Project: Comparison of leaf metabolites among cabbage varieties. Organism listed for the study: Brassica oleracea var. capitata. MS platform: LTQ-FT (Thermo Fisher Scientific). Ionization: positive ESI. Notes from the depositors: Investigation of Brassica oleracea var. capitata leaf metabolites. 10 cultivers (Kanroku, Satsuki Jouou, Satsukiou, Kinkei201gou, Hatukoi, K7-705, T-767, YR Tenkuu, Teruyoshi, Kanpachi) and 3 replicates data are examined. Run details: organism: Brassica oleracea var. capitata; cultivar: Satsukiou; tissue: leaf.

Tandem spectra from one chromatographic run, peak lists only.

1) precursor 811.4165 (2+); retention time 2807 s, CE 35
peak_mz | abundance
308.219 | 30
555.353 | 28
666.161 | 171
667.051 | 25
679.853 | 303
680.514 | 485
681.478 | 50
722.570 | 160
723.413 | 65
728.117 | 43
736.330 | 645
737.019 | 1000
787.838 | 117
788.627 | 200
793.189 | 97
794.127 | 48
801.754 | 82
802.618 | 31
994.456 | 68
995.514 | 37
1065.472 | 105
1066.594 | 79
1164.549 | 204
1165.587 | 174
1166.531 | 66
1221.601 | 61
1222.698 | 82
1223.744 | 25

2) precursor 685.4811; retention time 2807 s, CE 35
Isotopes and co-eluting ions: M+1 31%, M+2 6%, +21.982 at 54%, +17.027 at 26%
peak_mz | abundance
206.232 | 152
317.259 | 225
317.941 | 76
330.251 | 544
333.368 | 182
335.327 | 238
342.031 | 40
389.265 | 151
401.310 | 66
421.317 | 158
429.697 | 345
438.371 | 207
487.168 | 889
511.902 | 93
573.569 | 1000
586.956 | 273
587.659 | 142
606.664 | 132
613.547 | 323
625.605 | 406
628.439 | 51
639.438 | 411
641.245 | 247
648.358 | 329
657.404 | 226
666.449 | 171
667.196 | 381
668.290 | 127

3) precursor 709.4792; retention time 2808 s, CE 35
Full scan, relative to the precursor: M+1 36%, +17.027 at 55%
peak_mz | abundance
523.522 | 23
579.329 | 25
597.400 | 1000
611.378 | 39
691.469 | 50

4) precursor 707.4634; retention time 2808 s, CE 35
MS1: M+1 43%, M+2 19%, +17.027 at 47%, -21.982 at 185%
peak_mz | abundance
503.532 | 25
559.680 | 23
577.521 | 22
595.471 | 1000
613.464 | 49
689.314 | 49

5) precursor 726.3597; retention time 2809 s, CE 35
peak_mz | abundance
309.070 | 38
333.272 | 161
371.326 | 226
440.234 | 91
445.233 | 34
469.081 | 42
475.496 | 63
479.904 | 93
484.322 | 57
487.188 | 70
514.202 | 49
578.385 | 55
596.446 | 26
597.626 | 116
608.509 | 28
613.351 | 1000
614.522 | 171
615.139 | 110
624.591 | 75
627.426 | 554
628.228 | 275
631.474 | 146
669.350 | 54
676.330 | 32
682.557 | 94
693.483 | 117
707.345 | 765
708.320 | 217

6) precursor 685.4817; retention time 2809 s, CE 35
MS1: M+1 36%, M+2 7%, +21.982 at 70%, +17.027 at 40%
peak_mz | abundance
299.368 | 215
332.317 | 55
375.290 | 72
418.262 | 163
423.202 | 239
429.492 | 183
430.095 | 169
469.168 | 421
473.126 | 317
553.412 | 138
573.234 | 698
587.446 | 1000
609.471 | 66
625.053 | 311
626.493 | 199
627.323 | 96
641.473 | 121
642.303 | 238
667.088 | 376

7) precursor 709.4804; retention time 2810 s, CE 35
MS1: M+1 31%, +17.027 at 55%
peak_mz | abundance
453.056 | 26
522.468 | 25
595.847 | 65
596.567 | 467
597.600 | 1000
611.459 | 34
691.400 | 79

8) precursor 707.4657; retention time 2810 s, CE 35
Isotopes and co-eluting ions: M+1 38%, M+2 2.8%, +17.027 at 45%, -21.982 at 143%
peak_mz | abundance
429.428 | 22
469.079 | 25
566.809 | 38
573.541 | 42
577.578 | 27
595.539 | 1000
609.543 | 28
613.589 | 47

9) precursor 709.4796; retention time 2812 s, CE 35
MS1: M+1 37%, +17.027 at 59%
peak_mz | abundance
328.132 | 29
339.396 | 28
408.089 | 24
452.323 | 79
470.550 | 20
500.371 | 43
523.512 | 28
529.799 | 39
561.514 | 27
595.383 | 115
596.387 | 450
597.591 | 1000
609.228 | 30
611.276 | 56
613.724 | 27
636.873 | 29
638.425 | 39
663.694 | 31
672.591 | 33
673.555 | 43
676.629 | 22
678.057 | 24
691.289 | 41

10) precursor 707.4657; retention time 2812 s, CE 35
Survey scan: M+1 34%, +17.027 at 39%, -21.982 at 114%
peak_mz | abundance
447.300 | 31
451.347 | 21
573.382 | 21
577.480 | 26
594.757 | 65
595.496 | 1000
609.510 | 46
613.402 | 103
689.422 | 31

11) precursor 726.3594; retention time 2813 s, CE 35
peak_mz | abundance
315.334 | 65
317.089 | 23
473.751 | 98
485.224 | 45
486.493 | 50
524.177 | 65
544.257 | 22
546.368 | 51
599.544 | 58
610.744 | 34
613.502 | 1000
614.540 | 67
622.617 | 29
627.602 | 128
628.556 | 30
654.410 | 45
669.096 | 43
689.681 | 28
698.575 | 108
707.634 | 68
708.504 | 52

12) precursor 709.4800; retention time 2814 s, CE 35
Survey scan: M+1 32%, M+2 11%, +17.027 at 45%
peak_mz | abundance
579.764 | 26
595.386 | 29
596.525 | 151
597.575 | 1000
611.521 | 27
690.970 | 30
691.720 | 39

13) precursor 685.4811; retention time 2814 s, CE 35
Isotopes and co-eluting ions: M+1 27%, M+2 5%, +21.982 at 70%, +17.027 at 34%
peak_mz | abundance
203.146 | 67
254.017 | 60
261.212 | 247
280.889 | 284
291.273 | 640
301.263 | 229
317.356 | 295
366.216 | 426
367.414 | 268
429.883 | 295
446.455 | 241
473.390 | 329
543.486 | 281
551.830 | 134
569.417 | 604
572.844 | 572
573.522 | 1000
587.523 | 697
605.582 | 120
608.562 | 747
626.361 | 247
644.336 | 148
658.403 | 96
666.201 | 85
667.229 | 306

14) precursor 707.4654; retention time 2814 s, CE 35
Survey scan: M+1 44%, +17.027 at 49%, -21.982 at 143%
peak_mz | abundance
521.392 | 63
539.643 | 75
553.469 | 24
573.417 | 41
594.694 | 42
595.559 | 1000
609.328 | 128
613.627 | 39
689.052 | 26

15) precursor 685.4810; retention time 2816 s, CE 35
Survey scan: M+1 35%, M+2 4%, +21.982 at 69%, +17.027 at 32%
peak_mz | abundance
281.264 | 82
317.020 | 217
385.177 | 260
397.789 | 262
413.961 | 138
423.429 | 478
425.822 | 199
429.212 | 104
456.446 | 312
473.101 | 370
573.393 | 581
583.333 | 139
587.630 | 456
604.561 | 78
607.575 | 460
615.389 | 256
626.545 | 126
629.686 | 80
643.001 | 43
653.518 | 282
667.518 | 1000

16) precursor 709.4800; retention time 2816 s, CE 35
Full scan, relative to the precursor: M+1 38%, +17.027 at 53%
peak_mz | abundance
396.890 | 63
437.382 | 26
502.961 | 31
522.441 | 26
542.547 | 22
579.800 | 44
596.384 | 223
597.443 | 1000
611.318 | 51
613.293 | 29
615.282 | 30
638.548 | 24
691.363 | 103

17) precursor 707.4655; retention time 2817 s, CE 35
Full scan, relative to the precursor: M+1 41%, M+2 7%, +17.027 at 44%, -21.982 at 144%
peak_mz | abundance
451.330 | 22
503.439 | 28
521.380 | 26
549.718 | 31
573.414 | 36
577.538 | 30
595.511 | 1000
609.393 | 52
613.872 | 31
643.489 | 22

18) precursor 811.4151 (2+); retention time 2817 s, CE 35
peak_mz | abundance
308.252 | 28
456.261 | 22
666.174 | 105
667.041 | 35
671.608 | 22
680.155 | 502
680.887 | 89
722.584 | 100
723.475 | 35
727.676 | 34
728.512 | 21
736.673 | 1000
737.448 | 216
788.211 | 191
788.945 | 32
793.221 | 74
794.221 | 47
801.573 | 27
994.440 | 34
995.362 | 23
1065.489 | 74
1066.498 | 52
1164.541 | 136
1165.578 | 123
1166.667 | 43
1221.652 | 66
1222.583 | 54

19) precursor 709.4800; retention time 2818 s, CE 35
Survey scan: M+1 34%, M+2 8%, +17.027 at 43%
peak_mz | abundance
597.409 | 1000
691.519 | 31

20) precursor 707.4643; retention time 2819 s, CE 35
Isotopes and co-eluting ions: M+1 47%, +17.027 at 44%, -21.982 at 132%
peak_mz | abundance
521.598 | 36
595.470 | 1000
609.511 | 47
613.403 | 90
675.441 | 31
689.461 | 21

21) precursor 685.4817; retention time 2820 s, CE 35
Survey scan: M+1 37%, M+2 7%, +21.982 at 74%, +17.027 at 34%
peak_mz | abundance
250.999 | 128
265.316 | 155
282.278 | 43
317.368 | 179
331.314 | 64
341.207 | 156
357.080 | 159
366.205 | 65
425.069 | 314
443.664 | 47
445.156 | 150
468.486 | 81
471.053 | 188
485.502 | 176
554.220 | 283
573.313 | 1000
580.369 | 291
581.665 | 70
585.446 | 123
587.542 | 267
610.556 | 140
635.063 | 163
657.697 | 416
667.416 | 100

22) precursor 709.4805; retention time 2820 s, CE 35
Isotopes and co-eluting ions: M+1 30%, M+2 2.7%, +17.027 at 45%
peak_mz | abundance
267.239 | 24
427.518 | 39
448.051 | 43
485.473 | 25
510.215 | 29
513.354 | 23
523.381 | 33
544.507 | 25
561.324 | 42
596.335 | 242
597.394 | 1000
602.673 | 21
611.388 | 104
638.160 | 33
690.472 | 26
691.547 | 136

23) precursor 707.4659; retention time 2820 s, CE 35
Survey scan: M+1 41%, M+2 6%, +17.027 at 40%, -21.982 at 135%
peak_mz | abundance
521.591 | 35
559.473 | 26
595.389 | 1000
609.430 | 87
613.694 | 36
689.452 | 55

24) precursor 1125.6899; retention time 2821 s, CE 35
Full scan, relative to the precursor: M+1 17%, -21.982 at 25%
peak_mz | abundance
995.642 | 64
996.711 | 43
1038.720 | 37
1039.690 | 26
1066.608 | 1000
1067.644 | 710
1096.691 | 36
1097.768 | 24
1106.685 | 244
1107.781 | 192

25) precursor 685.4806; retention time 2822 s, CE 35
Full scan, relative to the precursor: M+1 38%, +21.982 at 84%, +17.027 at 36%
peak_mz | abundance
253.125 | 241
308.332 | 63
349.218 | 208
382.794 | 181
403.237 | 123
428.888 | 175
459.347 | 155
464.049 | 84
469.563 | 74
473.530 | 325
503.852 | 90
513.444 | 560
540.374 | 217
556.452 | 163
573.446 | 1000
597.713 | 66
609.322 | 354
625.402 | 226
626.450 | 389
627.390 | 74
635.829 | 123
650.259 | 81
667.625 | 148
668.828 | 179

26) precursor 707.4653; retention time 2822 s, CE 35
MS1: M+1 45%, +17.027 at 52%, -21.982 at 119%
peak_mz | abundance
380.224 | 34
545.577 | 29
559.394 | 23
573.330 | 37
595.415 | 1000
596.039 | 21
609.531 | 26
613.393 | 52

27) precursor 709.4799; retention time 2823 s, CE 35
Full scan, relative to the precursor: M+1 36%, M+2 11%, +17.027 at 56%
peak_mz | abundance
470.118 | 22
470.958 | 25
487.452 | 25
506.729 | 22
560.733 | 26
579.511 | 48
595.706 | 47
596.503 | 120
597.414 | 1000
598.016 | 28
615.581 | 22
690.846 | 51
691.547 | 32

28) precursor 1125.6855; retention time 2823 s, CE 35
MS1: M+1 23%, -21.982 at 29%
peak_mz | abundance
864.665 | 23
995.672 | 67
996.708 | 25
1038.626 | 34
1065.936 | 104
1066.698 | 1000
1067.634 | 461
1096.687 | 37
1106.688 | 258
1107.694 | 126

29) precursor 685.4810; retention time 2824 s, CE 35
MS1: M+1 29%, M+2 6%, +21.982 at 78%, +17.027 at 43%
peak_mz | abundance
194.949 | 226
317.171 | 291
331.279 | 153
341.168 | 43
389.235 | 44
395.657 | 145
400.449 | 93
414.274 | 167
417.198 | 83
424.254 | 56
425.477 | 243
429.162 | 157
436.412 | 109
472.171 | 371
530.141 | 80
559.411 | 52
572.439 | 85
573.554 | 1000
583.516 | 248
586.807 | 126
587.639 | 307
625.323 | 378
639.325 | 179
656.469 | 95
657.467 | 91
666.357 | 65
668.336 | 181

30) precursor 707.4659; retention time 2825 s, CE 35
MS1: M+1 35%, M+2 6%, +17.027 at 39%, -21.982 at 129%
peak_mz | abundance
539.312 | 25
573.423 | 50
595.498 | 1000
613.748 | 46

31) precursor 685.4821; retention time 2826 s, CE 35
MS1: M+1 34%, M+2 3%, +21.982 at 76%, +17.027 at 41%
peak_mz | abundance
261.249 | 143
263.295 | 91
301.151 | 126
311.229 | 129
342.141 | 170
353.346 | 130
395.079 | 50
400.278 | 54
445.069 | 259
471.983 | 277
499.014 | 187
512.215 | 213
523.240 | 154
569.717 | 53
573.488 | 801
580.547 | 322
587.654 | 203
605.546 | 1000
606.613 | 50
624.564 | 34
625.576 | 54
626.506 | 238
627.399 | 75
638.253 | 92
642.857 | 77
666.395 | 84
667.384 | 271
670.233 | 280

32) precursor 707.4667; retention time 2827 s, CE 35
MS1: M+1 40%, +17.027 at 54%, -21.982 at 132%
peak_mz | abundance
499.564 | 23
521.322 | 30
559.546 | 33
595.518 | 1000
609.490 | 88
613.637 | 32
689.595 | 49

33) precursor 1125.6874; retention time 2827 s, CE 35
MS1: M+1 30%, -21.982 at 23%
peak_mz | abundance
864.503 | 21
995.173 | 28
995.847 | 59
996.715 | 36
1038.733 | 27
1066.625 | 1000
1067.651 | 582
1096.680 | 36
1097.764 | 26
1106.630 | 222
1107.713 | 175

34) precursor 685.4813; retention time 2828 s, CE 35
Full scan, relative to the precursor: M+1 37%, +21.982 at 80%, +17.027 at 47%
peak_mz | abundance
265.211 | 44
279.193 | 90
305.032 | 55
317.347 | 518
326.155 | 205
372.195 | 123
379.130 | 61
405.007 | 142
431.058 | 182
462.229 | 38
475.126 | 35
476.260 | 185
494.715 | 131
513.370 | 173
514.538 | 102
557.356 | 53
567.460 | 59
573.300 | 1000
587.562 | 320
589.332 | 53
620.875 | 70
622.898 | 124
627.375 | 47
630.640 | 150
649.625 | 167
653.544 | 88
666.454 | 225
667.755 | 397

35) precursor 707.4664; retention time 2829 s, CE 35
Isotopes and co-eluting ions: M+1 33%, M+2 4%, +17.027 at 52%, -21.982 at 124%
peak_mz | abundance
447.401 | 29
469.724 | 27
489.442 | 20
521.492 | 20
559.378 | 59
595.508 | 1000
613.727 | 65
675.528 | 40
689.344 | 42

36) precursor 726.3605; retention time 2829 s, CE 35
peak_mz | abundance
256.267 | 70
319.368 | 154
324.152 | 116
330.184 | 85
343.285 | 162
353.064 | 174
371.138 | 82
378.449 | 141
412.298 | 81
431.207 | 77
445.450 | 84
487.172 | 68
564.362 | 175
595.956 | 115
612.476 | 186
613.565 | 1000
614.492 | 163
627.406 | 219
628.544 | 318
631.800 | 81
636.503 | 260
641.322 | 413
657.829 | 226
669.057 | 117
682.777 | 86
707.433 | 572
708.455 | 375
709.479 | 311

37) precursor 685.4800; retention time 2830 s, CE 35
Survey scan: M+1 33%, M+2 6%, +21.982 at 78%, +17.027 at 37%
peak_mz | abundance
291.191 | 252
362.200 | 56
391.483 | 261
397.458 | 398
399.151 | 181
429.941 | 101
445.284 | 82
502.745 | 146
523.494 | 258
569.446 | 233
573.422 | 962
586.542 | 94
587.580 | 1000
595.141 | 101
605.637 | 429
623.525 | 137
625.477 | 178
641.707 | 126
665.582 | 82
667.458 | 760

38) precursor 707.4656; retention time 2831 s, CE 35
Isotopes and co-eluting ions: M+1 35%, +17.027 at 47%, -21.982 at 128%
peak_mz | abundance
355.309 | 24
447.515 | 20
460.186 | 21
469.471 | 20
503.731 | 27
573.354 | 26
577.752 | 23
595.432 | 1000
609.578 | 58
613.557 | 56
619.566 | 22
675.297 | 28

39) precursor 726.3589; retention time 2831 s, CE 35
peak_mz | abundance
317.957 | 79
331.055 | 186
366.327 | 112
371.188 | 211
383.226 | 119
416.126 | 145
429.464 | 105
437.166 | 89
443.432 | 79
468.153 | 108
509.045 | 138
518.253 | 79
564.567 | 105
581.428 | 230
595.404 | 120
609.355 | 126
611.609 | 94
612.526 | 107
613.370 | 1000
614.504 | 165
627.513 | 592
631.642 | 160
641.331 | 503
655.398 | 184
689.910 | 94
707.352 | 250
708.230 | 242
711.582 | 79

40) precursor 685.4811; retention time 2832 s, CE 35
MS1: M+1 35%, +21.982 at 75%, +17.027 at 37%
peak_mz | abundance
248.974 | 152
261.285 | 59
309.022 | 127
323.048 | 393
361.201 | 366
405.298 | 144
414.960 | 86
418.840 | 140
425.397 | 201
472.837 | 147
474.195 | 192
476.478 | 440
491.318 | 1000
513.007 | 310
514.279 | 113
555.009 | 181
572.404 | 106
573.432 | 750
587.648 | 600
591.575 | 113
621.294 | 198
624.158 | 79
626.384 | 213
627.474 | 454
666.442 | 339
667.617 | 688

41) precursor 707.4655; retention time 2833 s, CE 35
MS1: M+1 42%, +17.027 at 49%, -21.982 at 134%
peak_mz | abundance
521.530 | 30
539.559 | 64
541.596 | 23
550.571 | 24
573.394 | 31
577.304 | 24
595.409 | 1000
609.330 | 87
613.533 | 38

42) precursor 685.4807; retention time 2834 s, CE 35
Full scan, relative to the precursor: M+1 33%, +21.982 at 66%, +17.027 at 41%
peak_mz | abundance
265.170 | 174
305.014 | 414
341.126 | 662
373.371 | 256
381.235 | 401
412.345 | 225
428.300 | 99
429.324 | 222
431.203 | 179
441.264 | 156
512.303 | 108
531.325 | 530
555.281 | 185
557.359 | 185
573.477 | 1000
574.900 | 181
587.770 | 321
599.659 | 881
605.543 | 636
611.308 | 96
625.610 | 474
627.108 | 387
629.372 | 136
639.295 | 208
649.413 | 458
652.762 | 143
653.531 | 130
667.730 | 438

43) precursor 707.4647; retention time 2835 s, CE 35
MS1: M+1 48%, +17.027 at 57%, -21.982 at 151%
peak_mz | abundance
225.228 | 25
261.206 | 34
301.333 | 23
463.512 | 23
559.575 | 43
573.448 | 48
577.387 | 33
595.516 | 1000
609.308 | 51
613.644 | 70
688.911 | 32
690.252 | 34

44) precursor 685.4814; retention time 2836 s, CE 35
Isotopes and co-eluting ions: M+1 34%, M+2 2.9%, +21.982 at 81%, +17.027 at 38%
peak_mz | abundance
261.272 | 375
301.378 | 837
317.165 | 508
327.743 | 369
333.322 | 146
419.195 | 112
446.419 | 242
447.929 | 225
460.799 | 280
466.896 | 469
471.202 | 237
472.903 | 225
513.560 | 130
523.263 | 695
531.295 | 462
551.418 | 413
568.794 | 79
573.393 | 346
582.574 | 264
591.600 | 448
605.417 | 690
625.644 | 243
626.795 | 244
627.533 | 361
628.398 | 175
657.338 | 115
667.216 | 1000
668.284 | 171

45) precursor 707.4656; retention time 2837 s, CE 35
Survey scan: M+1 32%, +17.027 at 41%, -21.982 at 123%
peak_mz | abundance
521.470 | 52
573.607 | 28
577.588 | 34
595.519 | 1000
609.629 | 41
613.466 | 53

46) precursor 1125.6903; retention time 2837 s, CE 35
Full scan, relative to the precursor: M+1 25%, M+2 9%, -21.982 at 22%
peak_mz | abundance
995.572 | 69
996.755 | 27
1038.827 | 25
1066.682 | 1000
1067.674 | 478
1096.570 | 33
1106.653 | 221
1107.696 | 138

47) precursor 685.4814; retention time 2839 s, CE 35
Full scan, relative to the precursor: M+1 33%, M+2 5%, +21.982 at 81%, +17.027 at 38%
peak_mz | abundance
265.105 | 350
279.220 | 172
317.281 | 386
321.304 | 222
347.389 | 581
356.403 | 659
416.215 | 302
429.228 | 562
471.465 | 239
473.695 | 1000
537.474 | 436
559.392 | 724
572.818 | 901
573.747 | 350
587.465 | 374
598.466 | 842
599.620 | 485
611.465 | 231
623.123 | 255
625.733 | 587
626.583 | 261
639.185 | 255
653.011 | 924
655.282 | 350
665.359 | 382
666.868 | 303
667.566 | 500
668.647 | 250

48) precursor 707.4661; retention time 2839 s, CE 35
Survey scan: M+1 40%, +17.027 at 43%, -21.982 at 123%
peak_mz | abundance
425.331 | 28
447.268 | 39
499.530 | 27
521.209 | 32
577.678 | 40
595.534 | 1000
609.357 | 54
613.703 | 50
689.122 | 22

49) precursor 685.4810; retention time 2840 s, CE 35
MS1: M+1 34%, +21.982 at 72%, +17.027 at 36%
peak_mz | abundance
217.263 | 116
279.171 | 80
282.096 | 172
305.178 | 70
313.220 | 152
319.355 | 83
323.283 | 95
399.925 | 70
423.012 | 103
430.095 | 117
471.110 | 146
473.139 | 215
499.309 | 139
530.132 | 103
545.468 | 114
546.738 | 97
557.664 | 98
573.471 | 1000
579.378 | 56
587.453 | 392
605.411 | 53
621.092 | 147
625.492 | 793
626.621 | 60
627.453 | 92
635.185 | 103
666.778 | 203
668.242 | 397

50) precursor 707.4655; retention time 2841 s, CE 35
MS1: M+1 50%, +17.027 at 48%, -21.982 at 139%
peak_mz | abundance
573.370 | 40
595.553 | 1000
609.436 | 48
613.591 | 63
675.235 | 26
679.237 | 24
689.139 | 24

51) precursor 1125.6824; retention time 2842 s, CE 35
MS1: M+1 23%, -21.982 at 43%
peak_mz | abundance
864.563 | 27
995.621 | 71
996.759 | 55
1038.847 | 39
1039.805 | 21
1065.744 | 84
1066.704 | 1000
1067.676 | 831
1096.658 | 37
1097.725 | 35
1106.634 | 239
1107.715 | 242
